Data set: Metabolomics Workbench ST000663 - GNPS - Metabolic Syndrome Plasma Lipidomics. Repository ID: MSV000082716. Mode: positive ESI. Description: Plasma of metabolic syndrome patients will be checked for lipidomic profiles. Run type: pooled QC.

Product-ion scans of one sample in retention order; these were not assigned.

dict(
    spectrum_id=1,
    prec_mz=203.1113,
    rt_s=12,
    mz_values=[82.9936, 101.0029, 101.9435, 102.0042, 119.0114, 143.0095, 143.0471, 161.0197, 161.0555, 161.9562, 168.0994],
    intensity_values=[558, 1000, 49, 46, 204, 214, 485, 86, 216, 72, 40]
)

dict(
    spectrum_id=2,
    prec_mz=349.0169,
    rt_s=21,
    mz_values=[140.9859, 143.0043, 143.0630, 158.9978, 161.9590, 168.9899, 169.0167, 184.9731, 186.9891, 189.9533, 215.0190, 231.9837, 233.0287, 246.0018, 259.0068, 261.0215, 295.2167, 305.0103],
    intensity_values=[96, 72, 68, 64, 87, 69, 61, 57, 155, 133, 615, 69, 81, 119, 231, 458, 97, 1000]
)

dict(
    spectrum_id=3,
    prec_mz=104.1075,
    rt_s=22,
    mz_values=[58.0641, 60.0791],
    intensity_values=[733, 1000]
)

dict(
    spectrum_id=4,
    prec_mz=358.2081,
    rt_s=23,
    mz_values=[87.0464, 89.0606, 131.0689, 133.0886, 175.0960, 219.1221, 235.1130, 239.1413, 239.1626, 256.9659, 305.1173, 305.1418, 323.1290, 323.1439, 341.0935, 341.1794, 341.2175, 358.2068],
    intensity_values=[193, 152, 69, 127, 188, 228, 215, 102, 77, 159, 212, 135, 234, 149, 1000, 431, 194, 816]
)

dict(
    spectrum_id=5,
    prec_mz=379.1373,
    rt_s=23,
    mz_values=[138.9370, 161.0186, 214.9450, 214.9595, 267.0217, 296.9460, 319.1341, 334.9172, 379.1356],
    intensity_values=[47, 7, 8, 24, 17, 18, 19, 49, 1000]
)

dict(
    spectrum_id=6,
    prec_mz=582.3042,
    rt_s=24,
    mz_values=[125.0067, 184.0717, 427.9773, 582.3054],
    intensity_values=[22, 434, 80, 1000]
)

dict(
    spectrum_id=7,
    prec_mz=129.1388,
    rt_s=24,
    mz_values=[56.0485, 56.0569, 74.0936, 88.0718, 88.1080, 111.0784],
    intensity_values=[139, 56, 1000, 71, 141, 79]
)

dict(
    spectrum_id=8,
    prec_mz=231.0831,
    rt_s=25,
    mz_values=[74.1026, 91.0575, 161.0983, 171.0614, 185.0983, 213.0849, 214.0944, 231.0856],
    intensity_values=[45, 25, 67, 104, 72, 231, 154, 1000]
)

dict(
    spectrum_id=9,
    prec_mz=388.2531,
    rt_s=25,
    mz_values=[89.0646, 129.0562, 133.0838, 145.0702, 147.0428, 177.1165, 195.0362, 196.0368, 217.1102, 289.1522, 335.1277, 353.1904, 371.2269, 371.3250, 388.2564],
    intensity_values=[353, 105, 321, 174, 75, 190, 57, 115, 46, 70, 226, 406, 1000, 198, 675]
)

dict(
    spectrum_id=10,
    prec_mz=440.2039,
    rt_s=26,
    mz_values=[147.0377, 184.0745, 272.9699, 329.1617, 387.1579, 405.1771, 423.1777, 440.2087],
    intensity_values=[247, 1000, 224, 369, 267, 273, 140, 285]
)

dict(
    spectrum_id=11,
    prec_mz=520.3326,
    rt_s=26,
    mz_values=[88.1144, 89.0602, 133.0859, 147.0416, 177.1107, 182.1904, 184.0705, 195.0402, 203.0803, 408.8957, 467.1928, 484.2145, 485.1979, 485.2477, 485.2741, 502.2443, 503.3117, 520.3282],
    intensity_values=[87, 106, 119, 77, 60, 160, 158, 55, 45, 64, 34, 35, 52, 52, 35, 53, 498, 1000]
)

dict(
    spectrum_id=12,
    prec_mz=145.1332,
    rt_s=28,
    mz_values=[62.9331, 72.0442, 74.0977, 100.0776, 103.9557, 115.0551, 128.1096, 131.9618, 145.1318],
    intensity_values=[280, 156, 1000, 271, 193, 77, 261, 71, 980]
)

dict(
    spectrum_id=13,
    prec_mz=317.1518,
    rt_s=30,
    mz_values=[98.9741, 136.9299, 147.0446, 149.0995, 154.9360, 196.9166, 196.9548, 197.0966, 230.2543, 239.1359, 256.9635, 257.1090, 257.9674, 274.9741, 299.1580, 300.1335, 300.1640, 300.1890],
    intensity_values=[155, 140, 87, 117, 119, 269, 386, 101, 182, 74, 1000, 77, 154, 802, 310, 166, 124, 166]
)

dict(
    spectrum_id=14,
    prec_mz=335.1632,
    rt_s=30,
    mz_values=[133.0661, 133.0780, 145.0617, 147.0427, 149.0202, 159.0815, 161.0559, 175.0826, 201.0939, 203.0694, 233.1427, 256.9650, 258.1091, 274.9780, 277.1306, 317.1495, 318.1708, 335.1614],
    intensity_values=[64, 69, 148, 306, 68, 66, 104, 59, 116, 237, 68, 222, 96, 99, 74, 381, 106, 1000]
)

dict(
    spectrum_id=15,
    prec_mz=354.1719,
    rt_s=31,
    mz_values=[147.0427, 203.0689, 259.1108, 277.1235, 295.1297, 319.1305, 319.1693, 337.1434],
    intensity_values=[232, 176, 43, 73, 41, 212, 112, 1000]
)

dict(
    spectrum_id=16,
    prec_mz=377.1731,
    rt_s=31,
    mz_values=[98.9749, 214.9588, 256.9645, 274.9750, 316.9774, 316.9874, 359.1594, 360.1645, 377.1750],
    intensity_values=[49, 56, 1000, 271, 43, 77, 50, 86, 269]
)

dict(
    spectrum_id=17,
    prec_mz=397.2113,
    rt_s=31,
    mz_values=[59.0611, 147.0419, 204.0722, 216.9404, 256.9665, 274.1315, 274.9722, 276.9368, 320.1324, 320.1872, 337.1007, 344.1676, 362.1407, 362.1791, 380.1730, 380.1998, 380.2194, 397.2152],
    intensity_values=[151, 348, 410, 158, 747, 178, 119, 239, 321, 449, 395, 333, 750, 877, 559, 419, 349, 1000]
)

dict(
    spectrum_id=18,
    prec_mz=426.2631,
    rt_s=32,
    mz_values=[88.1135, 131.0846, 147.0427, 213.0889, 231.1022, 307.1732, 313.1509, 349.1999, 355.2076, 373.1801, 373.2166, 391.1461, 391.1940, 391.2294, 409.1830, 409.2019, 409.2395, 426.2613],
    intensity_values=[505, 160, 163, 204, 157, 163, 183, 242, 351, 1000, 275, 174, 988, 287, 372, 523, 157, 449]
)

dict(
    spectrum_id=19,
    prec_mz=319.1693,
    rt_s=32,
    mz_values=[91.0554, 115.0556, 131.0844, 133.0713, 145.0627, 183.0866, 201.0884, 214.9563, 228.0897, 231.1120, 243.1154, 273.1634, 284.1414, 284.1652, 288.8953, 301.1605, 301.2208, 319.1675],
    intensity_values=[35, 40, 53, 54, 261, 38, 299, 95, 70, 57, 29, 31, 31, 31, 111, 242, 48, 1000]
)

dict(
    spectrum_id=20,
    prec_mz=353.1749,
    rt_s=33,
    mz_values=[132.0844, 145.0639, 147.0439, 157.0638, 174.0901, 175.0773, 201.0840, 203.0661, 233.0529, 276.1244, 317.1465, 318.1212, 318.1502, 335.1606, 336.1075, 336.1627, 353.1774],
    intensity_values=[145, 213, 378, 63, 178, 67, 96, 216, 51, 112, 180, 120, 90, 1000, 124, 179, 558]
)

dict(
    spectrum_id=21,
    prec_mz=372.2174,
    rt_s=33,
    mz_values=[133.0641, 135.0783, 161.0957, 177.0897, 195.1020, 201.0900, 277.1512, 319.1693, 337.1788, 355.1074, 355.1903, 355.2122, 372.2173],
    intensity_values=[114, 110, 1000, 519, 116, 49, 44, 248, 182, 118, 186, 40, 135]
)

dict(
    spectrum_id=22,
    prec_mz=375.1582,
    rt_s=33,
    mz_values=[158.9940, 176.0628, 194.9602, 256.9673, 274.9741, 308.1716, 340.1924, 375.1623],
    intensity_values=[27, 28, 30, 386, 387, 74, 156, 1000]
)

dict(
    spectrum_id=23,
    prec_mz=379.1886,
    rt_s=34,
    mz_values=[59.0623, 147.0435, 149.0223, 154.9313, 214.9528, 232.9603, 232.9780, 256.9603, 257.1053, 258.9404, 258.9705, 275.0096, 276.9638, 318.9663, 318.9915, 319.1779, 325.1500, 361.1761],
    intensity_values=[83, 149, 157, 115, 1000, 94, 70, 451, 74, 186, 124, 141, 205, 83, 83, 165, 111, 468]
)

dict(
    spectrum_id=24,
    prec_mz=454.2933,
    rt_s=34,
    mz_values=[141.0885, 147.0453, 149.0217, 175.0755, 219.0635, 227.9480, 245.9646, 271.9424, 377.1703, 401.2027, 401.2498, 419.1694, 419.2215, 419.2502, 437.1808, 437.2213, 437.3476, 454.2928],
    intensity_values=[467, 207, 320, 362, 253, 309, 214, 394, 332, 947, 274, 559, 793, 350, 214, 1000, 286, 776]
)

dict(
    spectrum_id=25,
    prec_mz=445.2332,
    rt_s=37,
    mz_values=[59.0629, 218.9537, 254.9460, 278.9398, 280.9321, 280.9848, 282.9803, 314.9984, 322.9142, 341.0027, 357.1987, 385.0070, 392.2323, 400.9181, 401.1781, 410.1606, 428.1863, 445.2361],
    intensity_values=[379, 65, 100, 55, 55, 55, 55, 174, 137, 96, 62, 64, 173, 87, 44, 193, 90, 1000]
)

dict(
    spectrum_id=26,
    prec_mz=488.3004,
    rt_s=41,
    mz_values=[74.0987, 119.0848, 119.1019, 135.0814, 281.1380, 281.1560, 415.2088, 471.2234, 486.7409, 488.3011],
    intensity_values=[224, 55, 16, 15, 21, 13, 163, 45, 13, 1000]
)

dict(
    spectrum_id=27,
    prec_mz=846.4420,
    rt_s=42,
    mz_values=[119.0861, 281.1389, 415.2118, 432.2377, 846.4400],
    intensity_values=[109, 58, 1000, 477, 231]
)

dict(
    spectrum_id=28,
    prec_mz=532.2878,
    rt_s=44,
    mz_values=[118.0861, 119.0827, 415.2128, 472.2028, 479.2540, 497.2602, 515.2023, 515.2620, 515.3547, 532.2935],
    intensity_values=[1000, 47, 119, 55, 95, 74, 58, 40, 67, 729]
)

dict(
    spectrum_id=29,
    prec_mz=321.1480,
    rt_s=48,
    mz_values=[98.9747, 115.0534, 116.9842, 145.0645, 147.0430, 149.0229, 157.0188, 158.9973, 172.9436, 175.0748, 200.9710, 203.0713, 218.9808, 260.9562, 261.0251, 278.9600, 303.1357, 321.1484],
    intensity_values=[133, 37, 30, 75, 213, 39, 29, 61, 215, 43, 216, 260, 99, 119, 75, 31, 157, 1000]
)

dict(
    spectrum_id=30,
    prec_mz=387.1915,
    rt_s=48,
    mz_values=[129.0686, 175.0135, 176.9754, 220.9488, 227.0383, 266.9447, 275.0985, 280.6884, 282.9250, 282.9606, 327.0741, 331.1303, 387.1946],
    intensity_values=[52, 224, 41, 46, 46, 151, 224, 52, 52, 104, 306, 729, 1000]
)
